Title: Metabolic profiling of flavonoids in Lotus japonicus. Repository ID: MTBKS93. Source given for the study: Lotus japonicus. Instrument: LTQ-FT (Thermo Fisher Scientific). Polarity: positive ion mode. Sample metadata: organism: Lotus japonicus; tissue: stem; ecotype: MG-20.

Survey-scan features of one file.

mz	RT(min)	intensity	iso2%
376.038	1.30	7.4e3	-
235.180	1.65	8.7e3	-
235.180	1.77	8.7e3	-
378.035	2.04	1.0e4	-
376.038	2.06	1.1e4	-
308.000	2.14	8.1e3	-
235.180	2.26	9.1e3	-
308.000	2.47	9.0e3	-
309.997	2.53	9.1e3	-
249.206	2.55	1.8e4	-
235.180	2.63	9.4e3	-
308.000	2.63	9.0e3	-
376.038	2.79	1.2e4	-
271.188	2.79	9.5e3	-
811.417	2.90	2.3e4	-
308.000	3.02	8.6e3	-
811.918	3.02	8.0e3	-
376.038	3.08	1.2e4	-
271.188	3.11	9.3e3	-
249.206	3.13	1.5e4	-
309.997	3.13	9.0e3	-
308.000	3.13	8.6e3	-
309.997	3.28	8.8e3	-
376.038	3.30	1.3e4	-
308.000	3.30	8.5e3	-
235.180	3.34	1.3e4	-
378.035	3.43	1.5e4	-
1101.693	3.43	1.4e4	-
309.997	3.44	9.0e3	33
249.206	3.57	1.5e4	-
271.188	3.59	8.5e3	-
308.000	3.61	8.4e3	-
235.180	3.62	1.0e4	-
249.206	3.78	1.6e4	-
235.180	3.84	9.7e3	-
271.188	3.90	7.3e3	-
309.997	4.12	8.9e3	-
376.038	4.22	1.1e4	-
235.180	4.32	1.1e4	-
378.035	4.34	1.2e4	-
